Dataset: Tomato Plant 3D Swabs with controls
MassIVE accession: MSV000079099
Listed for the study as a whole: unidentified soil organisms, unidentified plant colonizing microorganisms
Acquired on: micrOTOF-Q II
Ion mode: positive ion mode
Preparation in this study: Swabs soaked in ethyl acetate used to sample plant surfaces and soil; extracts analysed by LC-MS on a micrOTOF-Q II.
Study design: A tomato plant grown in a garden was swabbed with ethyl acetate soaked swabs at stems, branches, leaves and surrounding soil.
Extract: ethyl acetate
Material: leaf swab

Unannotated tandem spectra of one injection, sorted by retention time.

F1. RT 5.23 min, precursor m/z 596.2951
++ (4-15%): 254.1266 / 357.1796 / 425.3462 / 482.3239
+++ (15-50%): 241.1794 / 479.2474 / 480.2575 / 481.2834 / 520.0723 / 538.3143 / 563.3193 / 566.3710 / 577.3657 / 591.3969 / 592.0506 / 594.3784
++++ (50-100%): 537.3063 / 592.3898 / 593.3887

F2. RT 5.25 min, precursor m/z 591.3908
+ (0-4%): 150.1212 / 183.1722 / 218.9292 / 323.1922 / 335.1624 / 349.1443 / 367.1388 / 405.1843 / 461.2544 / 462.2530 / 517.3174 / 534.3550 / 547.3879 / 587.3789
++ (4-15%): 368.1397 / 480.2660 / 537.3113 / 588.3785 / 589.3929
+++ (15-50%): 479.2614
++++ (50-100%): 591.3882

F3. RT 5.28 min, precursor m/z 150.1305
+ (0-4%): 120.0805
++ (4-15%): 134.0946 / 136.1065
++++ (50-100%): 135.1047 / 150.1290

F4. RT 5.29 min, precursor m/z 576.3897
+ (0-4%): 537.3122 / 573.3936
++++ (50-100%): 576.3850

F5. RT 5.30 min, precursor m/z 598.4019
+ (0-4%): 173.0827 / 311.2971 / 312.3171 / 394.3215 / 463.3196 / 533.3629 / 543.3258 / 554.3624 / 557.4736 / 581.5842 / 595.3601 / 595.5214 / 595.8745
++ (4-15%): 532.8506 / 596.3358 / 596.5878
++++ (50-100%): 598.3961

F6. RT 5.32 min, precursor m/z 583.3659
+ (0-4%): 361.1882 / 413.2791 / 498.2796 / 554.3611 / 580.4008 / 580.5431 / 580.8637
++ (4-15%): 150.1311 / 344.1548 / 402.2014 / 415.1823 / 441.2249 / 497.2768 / 554.8621
+++ (15-50%): 401.1993
++++ (50-100%): 583.3593

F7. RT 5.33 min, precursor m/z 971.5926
+ (0-4%): 517.3758 / 600.3354 / 869.4782 / 911.6504 / 914.5015
++ (4-15%): 226.9518 / 245.0790 / 275.1541 / 287.0809 / 413.2734 / 474.3481 / 497.3166 / 501.2590 / 519.2535 / 577.3698 / 578.3835 / 579.4181 / 583.3576 / 584.3698 / 598.3282 / 691.3544 / 785.3519 / 858.4598 / 871.4998 / 915.5142
+++ (15-50%): 969.5853 / 971.5840
++++ (50-100%): 495.2988 / 496.3028

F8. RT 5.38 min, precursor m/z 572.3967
+ (0-4%): 174.1253 / 175.1140 / 193.1221 / 203.1295 / 220.1362 / 221.1270 / 230.1234 / 247.1132 / 249.1336 / 267.1462 / 288.1248 / 289.1263 / 317.1741 / 330.1280 / 331.2398 / 391.2828 / 401.2507 / 461.2769 / 462.2798 / 514.3751 / 569.2860 / 569.4293 / 570.3005
++ (4-15%): 202.1249 / 248.1300 / 266.1402 / 348.1422 / 400.2467 / 513.3748
+++ (15-50%): 460.2663 / 512.3715
++++ (50-100%): 572.3930

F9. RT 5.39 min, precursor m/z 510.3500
+ (0-4%): 391.2702 / 466.3483 / 467.3580 / 468.3297 / 507.3192
++ (4-15%): 456.1546 / 508.3660
++++ (50-100%): 510.3426

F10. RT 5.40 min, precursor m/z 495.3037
++ (4-15%): 193.1520 / 313.1788 / 453.3494 / 481.2875 / 491.3236 / 493.3365
+++ (15-50%): 272.2036 / 492.3351
++++ (50-100%): 495.3026

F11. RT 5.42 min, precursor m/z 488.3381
+ (0-4%): 262.1084 / 445.3264
++ (4-15%): 375.2350
+++ (15-50%): 374.2317
++++ (50-100%): 486.3571

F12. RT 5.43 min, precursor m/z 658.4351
++ (4-15%): 275.1396 / 488.8392 / 655.4843 / 655.6628
+++ (15-50%): 150.1278 / 223.1439 / 225.1505 / 247.1361 / 251.1357 / 274.1486 / 292.1614 / 293.1667 / 306.1434 / 334.1293 / 335.2583 / 381.2793 / 386.2313 / 417.2772 / 418.2657 / 486.2978 / 487.3081 / 547.3329 / 548.3439 / 577.4587 / 578.4653 / 597.4106 / 598.3988 / 600.4358 / 601.4340 / 640.4220
++++ (50-100%): 269.1515 / 333.1448 / 353.2084 / 465.3375 / 599.4344 / 658.4370

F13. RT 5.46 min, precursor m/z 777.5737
+ (0-4%): 150.1288 / 151.1380 / 379.2669 / 423.2783 / 717.4644 / 731.5104 / 747.5211 / 763.2360 / 773.5522 / 774.5373 / 775.5263
++++ (50-100%): 777.5715

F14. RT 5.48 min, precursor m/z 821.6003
++ (4-15%): 260.1393 / 273.1201 / 306.1207 / 333.2085 / 358.2635 / 386.2588 / 482.2852 / 550.4017 / 573.3685 / 594.4229 / 663.4731 / 706.5194 / 758.5236 / 779.4987 / 788.0442 / 817.5490 / 819.6616
+++ (15-50%): 375.2053 / 385.2484 / 818.6310
++++ (50-100%): 821.5962

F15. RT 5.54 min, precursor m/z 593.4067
+ (0-4%): 149.0589 / 150.1264 / 177.0595 / 211.0641 / 229.0683 / 231.0871 / 250.1116 / 267.1234 / 269.1432 / 286.1717 / 309.1255 / 419.2262 / 422.2581 / 423.1832 / 425.2091 / 477.3112 / 483.2730 / 524.4241 / 532.3592
++ (4-15%): 167.0740 / 195.0667 / 287.1571 / 305.1744 / 367.1389 / 480.2623 / 482.2766 / 531.3572 / 535.3815 / 590.3945
+++ (15-50%): 213.0778 / 421.2535 / 479.2580 / 481.2734 / 534.3850
++++ (50-100%): 533.3745 / 591.3819

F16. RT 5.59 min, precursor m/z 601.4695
++ (4-15%): 161.0950 / 308.8515 / 321.1249 / 437.2274 / 490.3283 / 494.2787 / 546.3804 / 549.3372 / 598.4276 / 598.8969
+++ (15-50%): 150.1262 / 225.0710 / 381.1478 / 421.2541 / 488.2886 / 489.3181 / 545.3712 / 599.4732
++++ (50-100%): 433.2521 / 493.2745

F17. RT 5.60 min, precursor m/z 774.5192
++ (4-15%): 151.1285 / 214.1595 / 242.1564 / 258.1466 / 259.0959 / 270.1514 / 277.1112 / 314.1420 / 316.1407 / 332.1557 / 352.1775 / 381.3308 / 397.2690 / 411.1942 / 430.2274 / 478.3421 / 486.2866 / 540.3494 / 602.3698 / 603.3641 / 606.3859 / 638.4788 / 655.4766 / 657.4328 / 716.4865
+++ (15-50%): 288.1592 / 334.1678 / 431.2245 / 542.3433 / 654.4752 / 712.4705 / 715.4962 / 772.5026
++++ (50-100%): 150.1290 / 714.4845 / 774.5116

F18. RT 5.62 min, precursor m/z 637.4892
+ (0-4%): 212.1151 / 226.9595 / 348.2974 / 400.1665 / 595.3809 / 628.6247 / 634.4145
++ (4-15%): 312.1671 / 314.7268 / 315.1770 / 347.2934 / 399.2700 / 436.3046 / 635.4404
+++ (15-50%): 314.1809 / 398.2755
++++ (50-100%): 313.1812 / 397.2694

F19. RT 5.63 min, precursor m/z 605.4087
+ (0-4%): 133.0666 / 163.0745 / 197.0783 / 208.0710 / 263.1218 / 377.1892 / 378.1789 / 381.1502 / 432.2404 / 435.2545 / 495.2740
++ (4-15%): 161.0595 / 179.0710 / 189.0551 / 226.0794 / 281.1349 / 299.1445 / 321.1273 / 434.2509 / 489.3083 / 490.3040 / 491.3100 / 494.2729 / 547.3832 / 603.4285
+++ (15-50%): 207.0649 / 433.2493 / 546.3756 / 602.4279
++++ (50-100%): 225.0755 / 493.2672 / 545.3712

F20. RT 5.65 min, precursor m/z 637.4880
+ (0-4%): 263.1972 / 264.2074 / 347.2867 / 401.1946 / 497.3019 / 524.2905
++ (4-15%): 226.9492 / 315.1748 / 399.2715 / 634.4383 / 635.4396
+++ (15-50%): 314.1795 / 398.2684
++++ (50-100%): 313.1762 / 397.2686

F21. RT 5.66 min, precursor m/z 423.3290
+ (0-4%): 357.2533 / 391.2776 / 420.3479 / 421.3468
++ (4-15%): 365.2416 / 366.2534 / 420.1828
++++ (50-100%): 423.3227

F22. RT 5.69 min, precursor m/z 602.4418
++ (4-15%): 161.0640 / 177.0844 / 179.0691 / 243.0996 / 281.1367 / 303.1446 / 306.2336 / 317.1628 / 345.2048 / 358.1566 / 360.1858 / 361.1789 / 376.1681 / 377.1962 / 381.1505 / 434.2456 / 492.3085 / 494.2483 / 544.3137 / 546.3790 / 562.6676 / 595.7083
+++ (15-50%): 150.1271 / 207.0638 / 321.1252 / 378.1830 / 379.1786 / 488.2915 / 489.3029 / 491.3137
++++ (50-100%): 225.0735 / 433.2542 / 490.3064 / 493.2695 / 545.3741 / 600.4150

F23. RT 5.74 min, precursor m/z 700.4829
+ (0-4%): 216.0910 / 228.1465 / 240.1393 / 257.1367 / 275.1408 / 302.1332 / 303.1416 / 321.1495 / 322.1545 / 399.1825 / 417.2139 / 446.2717 / 472.2662 / 584.3825 / 590.3534 / 642.4786
++ (4-15%): 150.1311 / 226.9493 / 246.1497 / 256.1373 / 274.1466 / 284.1317 / 292.1544 / 320.1468 / 445.2583 / 459.3255 / 476.2328 / 501.3177 / 529.3302 / 589.3501 / 641.4563
+++ (15-50%): 416.2007 / 528.3234 / 588.3525 / 640.4564
++++ (50-100%): 700.4737

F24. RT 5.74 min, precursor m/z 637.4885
++ (4-15%): 226.9568 / 263.1972 / 314.1897 / 315.1778 / 347.2875 / 396.2672 / 399.2587 / 523.3208 / 567.4435 / 595.3699 / 634.4564
+++ (15-50%): 398.2781 / 635.4428
++++ (50-100%): 313.1805 / 397.2727

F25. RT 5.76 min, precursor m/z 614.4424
+ (0-4%): 372.1786 / 391.1929 / 392.1959 / 428.2385 / 446.2466 / 504.3271 / 558.3721 / 559.3884
++ (4-15%): 390.1874 / 503.3141
+++ (15-50%): 502.3083
++++ (50-100%): 614.4352

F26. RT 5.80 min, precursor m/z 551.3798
+ (0-4%): 311.1688 / 369.1895 / 442.2234 / 499.2747 / 509.3972 / 549.3876
++ (4-15%): 244.1678 / 245.1736 / 313.1760 / 363.1706 / 498.2731 / 551.3749
+++ (15-50%): 441.2078
++++ (50-100%): 497.2720

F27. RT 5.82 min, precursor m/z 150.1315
+ (0-4%): 120.0826
++ (4-15%): 134.0964 / 136.1084
++++ (50-100%): 135.1055 / 150.1292

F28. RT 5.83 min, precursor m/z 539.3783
++ (4-15%): 249.1797 / 263.2013 / 300.1616 / 301.1593 / 314.1902 / 315.1829 / 469.3165 / 497.2736 / 499.3825 / 537.4097
++++ (50-100%): 299.1659 / 313.1800 / 539.3751

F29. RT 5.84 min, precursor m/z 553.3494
+ (0-4%): 313.1663 / 386.1692 / 513.3982 / 516.2769
++ (4-15%): 244.1683 / 245.1772 / 298.3530 / 311.1611 / 314.1790 / 385.1535 / 442.2166 / 490.9372 / 499.2793 / 550.4117 / 551.4067 / 551.6271
+++ (15-50%): 441.2165 / 498.2788 / 550.6290
++++ (50-100%): 497.2743

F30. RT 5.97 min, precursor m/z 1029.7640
++ (4-15%): 212.1351 / 215.1071 / 241.0904 / 243.1014 / 259.0971 / 261.1134 / 269.0748 / 287.0844 / 305.0972 / 315.0772 / 333.0959 / 352.1110 / 389.1980 / 410.1100 / 490.3170 / 501.3137 / 522.2218 / 633.3624 / 634.3505 / 674.4572 / 746.4790 / 800.3543 / 825.5026 / 858.6219 / 859.5969 / 914.6526 / 915.6491 / 917.6067 / 1026.7971 / 1027.7999
+++ (15-50%): 351.1096 / 745.4865 / 857.6204 / 969.7237 / 970.7290
++++ (50-100%): 1029.7585

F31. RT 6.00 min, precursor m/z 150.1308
+ (0-4%): 120.0825
++ (4-15%): 134.0965 / 136.1080
++++ (50-100%): 135.1056 / 150.1295

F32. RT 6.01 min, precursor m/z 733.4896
+ (0-4%): 207.1015 / 208.1070 / 217.0845 / 233.0818 / 235.0952 / 262.0881 / 298.1059 / 305.1708 / 335.1553 / 451.2205 / 507.2694 / 622.3661 / 623.3744
++ (4-15%): 251.0926 / 261.0772 / 280.0918 / 297.0972 / 353.1639 / 449.2152 / 487.2482 / 505.2736 / 506.2759 / 562.3383 / 563.3517 / 617.3975 / 618.4009 / 619.3903 / 621.3602 / 675.4611 / 731.5237
+++ (15-50%): 279.0874 / 561.3362 / 673.4595 / 674.4662 / 730.5182
++++ (50-100%): 733.4820

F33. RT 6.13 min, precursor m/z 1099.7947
+ (0-4%): 312.1659 / 359.1073 / 556.3872 / 572.3948
++ (4-15%): 263.1973 / 315.1781 / 555.3920 / 569.3788 / 570.3862
+++ (15-50%): 314.1850 / 554.3912
++++ (50-100%): 313.1825 / 553.3886

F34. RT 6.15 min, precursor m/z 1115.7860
+ (0-4%): 212.1123 / 285.1758 / 359.1073 / 362.9391 / 401.2008 / 547.2895 / 554.3940 / 569.0818 / 581.3198 / 830.6329 / 831.5259 / 1000.6757 / 1001.6479 / 1003.7794 / 1004.6776 / 1111.7965 / 1112.8051
++ (4-15%): 226.9531 / 313.1027 / 378.1296 / 553.3737 / 571.3833 / 1055.7782 / 1056.7859 / 1113.8147
+++ (15-50%): 377.1212 / 570.3891
++++ (50-100%): 569.3837

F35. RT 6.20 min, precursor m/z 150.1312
+ (0-4%): 120.0821
++ (4-15%): 134.0962 / 136.1086
++++ (50-100%): 135.1053 / 150.1290

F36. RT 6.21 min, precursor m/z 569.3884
+ (0-4%): 226.9574 / 283.2978 / 327.2223 / 329.1933 / 401.1954 / 402.1997 / 527.4062 / 567.3976
++++ (50-100%): 569.3856

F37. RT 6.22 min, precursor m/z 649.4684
+ (0-4%): 365.2015 / 405.1803 / 477.3235 / 478.3266 / 590.4512 / 603.1602
++ (4-15%): 165.0520 / 213.0747 / 363.1774 / 423.2031 / 424.1909 / 474.2998 / 475.3069 / 476.3112 / 536.3236 / 537.3345 / 587.4395 / 588.4168 / 589.4391
+++ (15-50%): 535.3162 / 647.7808 / 649.4646
++++ (50-100%): 647.4484

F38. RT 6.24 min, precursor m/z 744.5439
+ (0-4%): 161.0959 / 177.0872 / 245.1319 / 570.3811
++ (4-15%): 187.0756 / 189.0942 / 216.1453 / 233.0846 / 290.1376 / 348.1485 / 403.2148 / 461.2724 / 463.2357 / 518.2650 / 627.4444 / 628.4641 / 630.3940 / 632.4166 / 633.4277 / 635.3743 / 685.5266 / 686.5206 / 688.4918
+++ (15-50%): 212.1210 / 251.0972 / 269.1046 / 308.1499 / 460.2655 / 515.3330 / 572.3902 / 573.3944 / 575.3553 / 684.5169 / 687.4797 / 742.5175
++++ (50-100%): 744.5407

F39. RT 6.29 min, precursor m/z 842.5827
+ (0-4%): 255.1539 / 283.1509 / 387.1656 / 785.5925
++ (4-15%): 226.1562 / 254.1544 / 272.1653 / 273.1565 / 282.1506 / 301.1652 / 310.1444 / 318.1683 / 328.1521 / 347.1651 / 364.1736 / 365.1736 / 386.1555 / 446.1716 / 498.2858 / 499.2773 / 558.3038 / 559.3029 / 611.4002 / 671.4235 / 722.5266 / 723.5358 / 730.4484 / 731.4611 / 784.5606
+++ (15-50%): 300.1567 / 346.1659 / 610.4026 / 670.4255 / 782.5452 / 783.5555
++++ (50-100%): 842.5701

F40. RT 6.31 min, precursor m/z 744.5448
+ (0-4%): 161.0882 / 400.2441 / 403.2142 / 590.2853
++ (4-15%): 150.1313 / 205.0809 / 212.1247 / 213.1191 / 218.1491 / 223.0958 / 233.0872 / 269.1009 / 351.1142 / 458.2428 / 460.2565 / 461.2557 / 463.2280 / 489.3093 / 518.2715 / 520.2732 / 570.3734 / 573.3973 / 576.3604 / 589.3034 / 630.4023 / 633.4147 / 635.3691 / 685.5218 / 687.4803
+++ (15-50%): 572.3885 / 575.3521 / 632.4105 / 684.5153 / 742.5214
++++ (50-100%): 251.0933 / 744.5349
